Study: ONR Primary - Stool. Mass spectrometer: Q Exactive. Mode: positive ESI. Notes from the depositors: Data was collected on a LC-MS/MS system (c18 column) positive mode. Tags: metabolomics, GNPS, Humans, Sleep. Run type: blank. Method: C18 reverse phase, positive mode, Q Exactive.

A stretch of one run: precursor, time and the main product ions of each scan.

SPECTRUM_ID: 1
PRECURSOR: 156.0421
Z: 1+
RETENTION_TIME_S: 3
mz	Relative
156.042	1.00
113.963	0.30
72.937	0.20
74.097	0.17
131.974	0.16
90.948	0.14
132.959	0.04
115.964	0.03
56.965	0.03
54.898	0.03
54.931	0.03
END

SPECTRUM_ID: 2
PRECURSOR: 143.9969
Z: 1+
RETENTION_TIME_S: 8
mz	Relative
84.960	1.00
122.019	0.51
121.966	0.39
102.970	0.22
97.008	0.06
103.956	0.05
120.024	0.04
62.930	0.03
120.981	0.03
51.933	0.02
END

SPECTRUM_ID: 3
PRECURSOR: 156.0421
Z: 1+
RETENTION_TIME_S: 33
mz	Relative
156.042	1.00
113.964	0.42
72.937	0.19
74.097	0.19
131.974	0.15
90.948	0.06
115.964	0.05
130.063	0.04
134.013	0.04
132.958	0.04
114.966	0.04
97.991	0.03
73.938	0.03
124.059	0.03
END

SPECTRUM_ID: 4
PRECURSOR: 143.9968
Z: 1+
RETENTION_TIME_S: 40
mz	Relative
84.960	1.00
122.019	0.36
121.966	0.30
102.971	0.17
120.023	0.14
97.008	0.09
120.981	0.04
56.965	0.03
62.929	0.03
140.030	0.02
83.930	0.02
END

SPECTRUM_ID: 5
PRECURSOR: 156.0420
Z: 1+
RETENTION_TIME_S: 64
mz	Relative
156.042	1.00
113.964	0.21
72.937	0.21
74.097	0.13
90.948	0.13
131.974	0.12
132.959	0.04
130.062	0.04
132.975	0.04
114.965	0.03
115.964	0.03
133.972	0.03
57.053	0.03
END

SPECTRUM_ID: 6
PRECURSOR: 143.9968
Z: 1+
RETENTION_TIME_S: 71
mz	Relative
84.960	1.00
122.019	0.38
121.966	0.28
102.970	0.14
120.023	0.05
120.981	0.04
97.008	0.04
129.975	0.03
END

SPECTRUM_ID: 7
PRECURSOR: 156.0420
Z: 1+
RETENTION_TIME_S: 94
mz	Relative
156.042	1.00
113.964	0.42
72.937	0.22
74.097	0.21
131.974	0.17
130.063	0.07
90.948	0.06
115.964	0.05
132.959	0.04
73.938	0.04
END

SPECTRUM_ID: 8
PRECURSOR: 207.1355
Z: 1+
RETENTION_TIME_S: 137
mz	Relative
115.964	1.00
207.137	0.69
165.114	0.13
149.058	0.11
165.992	0.08
63.056	0.07
END

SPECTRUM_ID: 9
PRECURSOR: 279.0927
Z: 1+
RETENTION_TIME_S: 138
mz	Relative
279.093	1.00
219.057	0.33
201.046	0.02
221.973	0.01
85.100	0.01
END

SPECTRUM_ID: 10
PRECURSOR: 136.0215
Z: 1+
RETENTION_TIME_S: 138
mz	Relative
136.021	1.00
70.942	0.05
109.076	0.05
107.085	0.05
94.900	0.04
95.085	0.04
88.953	0.03
91.054	0.03
116.973	0.03
84.927	0.03
124.050	0.02
END

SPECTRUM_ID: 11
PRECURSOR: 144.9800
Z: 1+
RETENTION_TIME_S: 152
mz	Relative
121.966	1.00
62.929	0.19
103.955	0.14
144.982	0.03
END

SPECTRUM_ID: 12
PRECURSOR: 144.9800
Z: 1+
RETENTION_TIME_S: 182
mz	Relative
121.966	1.00
62.929	0.18
103.955	0.11
144.982	0.03
120.965	0.03
END

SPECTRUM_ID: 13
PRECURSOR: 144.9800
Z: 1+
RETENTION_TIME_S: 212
mz	Relative
121.966	1.00
62.929	0.19
120.965	0.15
103.955	0.06
112.005	0.03
102.077	0.03
83.972	0.03
END

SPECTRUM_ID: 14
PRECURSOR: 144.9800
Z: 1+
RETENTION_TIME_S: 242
mz	Relative
121.966	1.00
62.929	0.15
120.965	0.14
103.955	0.13
122.964	0.09
END

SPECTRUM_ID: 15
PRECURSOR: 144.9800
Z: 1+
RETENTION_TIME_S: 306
mz	Relative
121.966	1.00
62.929	0.19
103.955	0.15
144.982	0.03
END

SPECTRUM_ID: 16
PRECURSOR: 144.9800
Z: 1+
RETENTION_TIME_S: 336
mz	Relative
121.966	1.00
62.929	0.20
103.955	0.13
144.982	0.03
END

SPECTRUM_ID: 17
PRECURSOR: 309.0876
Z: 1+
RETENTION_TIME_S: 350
mz	Relative
268.061	1.00
227.035	0.15
229.014	0.13
228.019	0.12
309.088	0.11
269.065	0.06
210.009	0.05
121.966	0.05
138.993	0.04
186.992	0.04
204.019	0.04
251.036	0.04
245.045	0.02
END

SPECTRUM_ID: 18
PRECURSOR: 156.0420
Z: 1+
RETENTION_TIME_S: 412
mz	Relative
156.042	1.00
113.964	0.57
72.937	0.53
131.974	0.41
74.097	0.21
90.948	0.17
132.958	0.16
115.964	0.15
142.967	0.15
150.968	0.07
130.063	0.06
102.948	0.06
114.965	0.06
140.951	0.05
137.964	0.05
73.938	0.05
96.937	0.04
133.973	0.03
END

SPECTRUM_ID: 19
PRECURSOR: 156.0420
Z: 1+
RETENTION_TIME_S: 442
mz	Relative
156.042	1.00
72.937	0.57
113.964	0.47
131.974	0.25
74.097	0.18
130.063	0.09
140.951	0.08
90.948	0.08
142.967	0.07
132.958	0.06
150.969	0.06
115.964	0.05
73.938	0.04
114.967	0.04
95.891	0.04
END

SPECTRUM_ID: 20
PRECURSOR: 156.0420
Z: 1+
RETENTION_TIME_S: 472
mz	Relative
156.042	1.00
113.964	0.43
72.937	0.35
131.974	0.26
74.097	0.18
90.948	0.17
130.063	0.07
114.965	0.06
142.968	0.05
115.964	0.04
132.959	0.04
130.873	0.03
END

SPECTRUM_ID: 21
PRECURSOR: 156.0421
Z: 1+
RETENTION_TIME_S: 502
mz	Relative
156.042	1.00
72.937	0.40
113.964	0.37
74.097	0.17
131.974	0.16
90.948	0.14
130.063	0.05
132.958	0.05
142.967	0.05
115.964	0.05
98.856	0.04
71.893	0.03
56.966	0.03
END

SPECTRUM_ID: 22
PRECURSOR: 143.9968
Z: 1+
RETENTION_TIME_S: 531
mz	Relative
84.960	1.00
122.019	0.39
121.966	0.28
102.970	0.18
120.023	0.12
120.981	0.09
97.008	0.05
62.929	0.04
126.955	0.02
END

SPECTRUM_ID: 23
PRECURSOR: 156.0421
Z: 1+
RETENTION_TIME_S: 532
mz	Relative
156.042	1.00
72.937	0.37
113.963	0.31
74.097	0.18
131.974	0.09
115.964	0.07
96.938	0.05
130.063	0.04
74.938	0.04
123.066	0.04
114.966	0.04
70.958	0.04
END

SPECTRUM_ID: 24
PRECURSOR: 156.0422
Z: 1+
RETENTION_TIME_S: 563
mz	Relative
156.042	1.00
113.964	0.30
72.937	0.27
74.097	0.22
131.974	0.10
90.948	0.10
115.964	0.09
130.063	0.08
132.958	0.08
73.938	0.07
89.126	0.05
103.071	0.04
54.941	0.04
END

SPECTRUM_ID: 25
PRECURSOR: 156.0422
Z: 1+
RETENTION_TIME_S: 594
mz	Relative
156.042	1.00
72.937	0.97
113.963	0.82
131.974	0.44
90.948	0.25
74.097	0.24
115.964	0.10
114.965	0.08
73.938	0.07
130.064	0.05
133.973	0.05
108.958	0.04
137.963	0.04
57.043	0.04
134.841	0.04
83.107	0.04
69.913	0.03
71.006	0.03
END

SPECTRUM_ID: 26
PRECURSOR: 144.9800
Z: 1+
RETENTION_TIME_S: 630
mz	Relative
121.966	1.00
62.929	0.19
103.956	0.15
144.982	0.03
END

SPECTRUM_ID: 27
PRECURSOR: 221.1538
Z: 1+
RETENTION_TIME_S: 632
mz	Relative
156.969	1.00
138.959	0.40
113.964	0.18
221.153	0.11
57.070	0.09
72.937	0.09
174.980	0.05
90.948	0.03
133.953	0.03
165.091	0.03
131.974	0.03
END

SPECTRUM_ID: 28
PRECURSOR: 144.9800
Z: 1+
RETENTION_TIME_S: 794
mz	Relative
121.966	1.00
62.929	0.19
103.955	0.16
144.982	0.02
END

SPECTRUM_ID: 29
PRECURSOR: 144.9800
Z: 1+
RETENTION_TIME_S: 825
mz	Relative
121.966	1.00
62.929	0.22
103.955	0.18
144.982	0.03
END

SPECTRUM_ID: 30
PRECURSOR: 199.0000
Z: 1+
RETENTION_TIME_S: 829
mz	Relative
148.977	1.00
199.004	0.38
91.054	0.20
177.008	0.16
130.966	0.05
156.175	0.03
92.057	0.02
62.929	0.02
83.086	0.02
END

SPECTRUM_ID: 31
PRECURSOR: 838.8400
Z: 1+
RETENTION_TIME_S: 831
mz	Relative
226.952	1.00
90.977	0.43
158.964	0.41
626.520	0.07
164.795	0.07
382.060	0.06
226.049	0.06
114.942	0.06
END

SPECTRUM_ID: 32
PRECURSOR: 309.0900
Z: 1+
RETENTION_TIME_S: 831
mz	Relative
268.062	1.00
229.014	0.14
227.035	0.13
309.088	0.11
228.020	0.10
269.065	0.06
210.008	0.05
121.966	0.04
138.993	0.04
204.019	0.04
186.992	0.03
251.036	0.03
END

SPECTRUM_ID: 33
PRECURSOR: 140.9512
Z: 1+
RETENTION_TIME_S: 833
mz	Relative
116.972	1.00
118.967	0.47
57.935	0.20
67.935	0.11
98.961	0.10
140.951	0.09
59.931	0.08
98.071	0.07
100.957	0.05
117.975	0.05
132.959	0.04
74.097	0.04
122.071	0.04
72.937	0.04
118.943	0.03
113.964	0.03
119.951	0.03
128.951	0.02
102.948	0.02
126.972	0.02
90.948	0.02
96.937	0.02
114.948	0.02
59.061	0.02
END

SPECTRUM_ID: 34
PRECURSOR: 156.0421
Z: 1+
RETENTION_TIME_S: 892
mz	Relative
156.042	1.00
113.964	0.67
72.937	0.52
131.974	0.29
132.958	0.22
74.097	0.21
90.948	0.17
142.967	0.15
115.964	0.08
114.965	0.07
130.063	0.05
108.959	0.05
96.938	0.05
114.948	0.04
108.857	0.04
102.880	0.03
END

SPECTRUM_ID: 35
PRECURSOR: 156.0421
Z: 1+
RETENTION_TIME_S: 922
mz	Relative
156.042	1.00
113.964	0.62
72.937	0.51
131.974	0.30
115.964	0.22
74.097	0.18
90.948	0.18
132.959	0.08
114.965	0.07
130.063	0.07
73.938	0.06
150.969	0.05
102.948	0.05
132.975	0.04
142.968	0.04
133.974	0.04
68.050	0.04
END

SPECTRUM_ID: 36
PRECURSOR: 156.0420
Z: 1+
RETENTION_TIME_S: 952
mz	Relative
156.042	1.00
113.964	0.43
72.937	0.42
131.974	0.17
74.097	0.16
90.948	0.16
130.063	0.13
132.959	0.06
114.965	0.06
115.964	0.05
142.967	0.05
84.937	0.04
74.938	0.03
80.911	0.03
END
